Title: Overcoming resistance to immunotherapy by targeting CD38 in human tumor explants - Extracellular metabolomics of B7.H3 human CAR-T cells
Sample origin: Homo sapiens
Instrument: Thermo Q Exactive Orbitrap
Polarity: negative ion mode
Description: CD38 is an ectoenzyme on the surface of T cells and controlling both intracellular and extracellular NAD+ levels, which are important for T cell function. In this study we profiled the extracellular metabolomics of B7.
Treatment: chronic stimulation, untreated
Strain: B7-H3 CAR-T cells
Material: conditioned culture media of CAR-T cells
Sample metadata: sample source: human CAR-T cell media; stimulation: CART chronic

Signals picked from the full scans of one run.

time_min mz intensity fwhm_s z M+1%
7.25 178.072 3.7e5 11 - -
7.25 427.133 3.2e5 5 - -
7.27 254.015 2.4e6 11 - -
7.27 159.066 1.9e6 10 1 9
7.27 116.075 1.1e6 15 - -
7.27 278.062 8.3e5 8 - -
7.27 236.004 6.3e5 11 - -
7.27 115.076 5.9e5 11 - -
7.27 205.035 5.6e5 10 - -
7.27 339.104 5.5e5 8 - -
7.27 190.009 3.3e5 9 - -
7.29 304.067 1.0e6 10 - -
7.29 241.035 3.2e5 11 - -
7.29 197.045 3.1e5 10 - -
7.29 277.024 2.9e5 7 - -
7.31 214.021 2.1e6 8 1 6
7.31 439.089 6.2e5 24 - -
7.31 173.056 4.9e5 13 - -
7.31 187.097 2.7e5 10 - -
7.32 161.009 1.6e6 9 - -
7.32 170.996 1.5e6 9 - -
7.32 152.023 9.5e5 8 - -
7.32 99.008 8.6e5 23 - -
7.32 108.020 5.8e5 10 - -
7.32 229.035 5.1e5 15 - -
7.34 86.025 2.7e6 13 - -
7.34 152.995 1.0e6 10 - -
7.34 114.051 1.0e6 6 - -
7.34 319.067 1.0e6 15 1 11
7.34 325.041 5.7e5 6 - -
7.34 115.053 5.7e5 6 - -
7.34 124.040 4.4e5 83 - -
7.34 118.051 3.9e5 11 - -
7.34 280.068 3.6e5 9 - -
7.34 89.021 3.4e5 7 - -
7.34 186.040 3.2e5 15 - -
7.34 177.999 3.1e5 13 - -
7.34 143.107 2.9e5 79 - -
7.34 114.042 2.6e5 10 - -
7.34 283.264 2.6e5 75 - -
7.36 311.040 9.0e5 30 1 18
7.36 263.040 7.9e5 21 - -
7.36 278.938 7.3e5 7 - -
7.36 156.077 6.8e5 15 - -
7.36 244.046 5.4e5 16 - -
7.36 266.028 5.3e5 7 - -
7.36 215.837 5.1e5 8 - -
7.36 145.050 3.5e5 11 - -
7.36 130.998 3.3e5 13 - -
7.36 212.004 3.1e5 8 - -
7.36 239.140 3.0e5 16 - -
7.36 121.050 2.9e5 62 - -
7.36 242.030 2.8e5 8 - -
7.38 227.067 8.7e5 14 - -
7.38 181.025 6.0e5 14 - -
7.38 361.077 4.7e5 21 - -
7.38 203.056 3.7e5 17 - -
7.38 213.051 3.6e5 13 - -
7.38 112.051 3.2e5 54 - -
7.40 318.932 3.3e5 8 - -
7.40 343.053 3.3e5 9 - -
7.40 318.063 3.0e5 7 - -
7.42 293.996 1.1e6 13 - -
7.42 114.060 1.0e6 15 - -
7.42 251.003 3.1e5 16 - -
7.42 275.088 3.0e5 38 - -
7.42 114.070 2.5e5 8 - -
7.44 166.054 1.4e6 77 - -
7.44 228.051 1.0e6 13 - -
7.44 391.032 7.4e5 9 - -
7.44 182.045 3.5e5 17 - -
7.48 371.974 8.1e5 12 - -
7.48 350.077 3.4e5 10 - -
7.48 207.050 3.3e5 30 - -
7.50 351.074 1.4e6 10 1 13
7.50 303.035 9.1e5 37 - -
7.50 461.074 8.5e5 20 1 18
7.52 255.062 2.5e6 14 1 13
7.52 187.108 5.5e5 10 - -
7.52 201.088 3.9e5 32 - -
7.52 201.004 3.6e5 14 - -
7.52 139.999 2.9e5 10 - -
7.52 390.981 2.7e5 14 - -
7.52 460.077 2.6e5 10 - -
7.54 245.077 2.6e6 15 1 12
7.54 275.040 2.3e6 26 - -
7.54 359.062 7.3e5 20 - -
7.54 183.077 6.1e5 16 - -
7.54 469.082 4.1e5 20 - -
7.55 265.056 1.0e6 16 - -
7.55 255.034 7.1e5 13 - -
7.55 287.040 6.6e5 20 - -
7.55 333.012 5.3e5 10 - -
7.55 465.105 3.5e5 10 - -
7.57 215.019 2.8e6 13 1 10
7.57 91.040 2.3e6 76 - -
7.57 287.051 8.8e5 21 - -
7.57 453.088 5.9e5 17 - -
7.57 203.051 4.8e5 12 - -
7.57 332.135 3.7e5 8 - -
7.59 163.040 1.7e6 13 1 11
7.59 354.031 1.2e6 10 1 18
7.59 420.119 9.7e5 9 - -
7.59 185.056 7.9e5 15 - -
7.59 393.149 7.5e5 9 - -
7.59 153.019 7.5e5 16 - -
7.59 311.115 5.1e5 9 - -
7.59 155.035 4.9e5 26 - -
7.59 340.052 3.6e5 18 - -
7.59 391.000 3.2e5 9 - -
7.59 464.117 3.2e5 9 - -
7.59 276.043 3.1e5 14 - -
7.59 169.098 3.0e5 68 - -
7.59 339.110 2.9e5 12 - -
7.59 261.046 2.7e5 12 - -
7.61 443.012 2.6e6 14 1 23
7.61 249.061 1.7e6 31 - -
7.61 531.115 1.4e6 14 1 23
7.61 216.087 1.3e6 26 1 13
7.61 399.096 9.9e5 9 1 19
7.61 189.090 7.6e5 13 - -
7.61 442.016 7.5e5 13 - -
7.61 169.014 6.2e5 20 - -
7.61 218.022 5.9e5 13 - -
7.61 361.140 5.2e5 9 - -
7.61 120.066 4.2e5 15 - -
7.61 530.118 3.7e5 13 - -
7.61 189.076 3.6e5 21 - -
7.61 320.044 2.9e5 22 - -
7.61 159.029 2.9e5 15 - -
7.61 279.098 2.6e5 18 - -
7.61 520.989 2.5e5 14 - -
7.61 116.040 2.5e5 76 - -
7.63 168.077 2.1e6 10 1 11
7.63 259.045 1.9e6 20 - -
7.63 141.019 1.1e6 24 - -
7.63 252.087 1.1e6 15 1 29
7.63 364.039 9.8e5 12 - -
7.63 119.050 8.9e5 12 - -
7.63 595.097 7.0e5 16 1 31
7.63 181.063 6.4e5 10 - -
7.63 405.104 5.9e5 13 - -
7.63 391.154 4.6e5 12 - -
7.63 586.178 4.5e5 9 1 35
7.63 227.103 2.9e5 40 - -
7.63 440.119 2.8e5 10 - -
7.63 134.061 2.8e5 23 - -
7.63 183.041 2.6e5 29 - -
7.65 264.077 1.1e6 9 - -
7.65 260.053 7.1e5 15 - -
7.65 152.035 5.1e5 15 - -
7.65 212.075 3.9e5 13 - -
7.65 258.920 3.2e5 32 - -
7.65 534.145 3.2e5 10 - -
7.65 301.067 3.2e5 24 - -
7.65 379.122 3.1e5 23 - -
7.65 173.045 2.9e5 14 - -
7.65 205.083 2.7e5 15 - -
7.65 120.012 2.7e5 17 - -
7.67 172.957 2.2e6 41 - -
7.67 208.993 1.7e6 12 - -
7.67 96.969 1.7e6 5 - -
7.67 286.970 1.5e6 14 - -
7.67 100.985 1.3e6 48 - -
7.67 142.014 1.2e6 30 - -
7.67 374.077 1.1e6 10 - -
7.67 495.137 1.1e6 20 1 24
7.67 154.947 7.1e5 32 - -
7.67 352.088 5.4e5 21 - -
7.67 476.104 5.3e5 10 - -
7.67 232.924 4.8e5 30 - -
7.67 207.996 4.6e5 9 - -
7.67 242.040 4.2e5 16 - -
7.67 291.072 3.8e5 15 - -
7.67 215.039 3.8e5 17 - -
7.67 232.050 3.4e5 6 - -
7.67 287.553 3.3e5 10 - -
7.67 183.029 3.3e5 21 - -
7.67 345.083 3.1e5 17 - -
7.67 364.947 3.0e5 8 - -
7.67 91.022 2.6e5 71 - -
7.69 233.047 1.4e6 10 - -
7.69 170.046 8.6e5 16 - -
7.69 117.036 8.4e5 30 - -
7.69 304.980 8.0e5 10 - -
7.69 203.036 4.3e5 21 - -
7.69 249.043 4.0e5 13 - -
7.69 328.048 3.8e5 10 - -
7.69 80.012 2.7e5 75 - -
7.71 218.035 1.1e6 9 - -
7.71 178.051 3.3e5 21 - -
7.71 429.078 2.6e5 10 - -
7.73 393.091 8.2e5 8 - -
7.73 278.068 6.5e5 9 - -
7.73 305.032 6.3e5 16 - -
7.73 198.954 5.7e5 33 - -
7.73 391.068 2.5e5 15 - -
7.75 88.040 6.6e5 25 - -
7.75 406.062 6.0e5 12 - -
7.75 533.161 3.9e5 15 - -
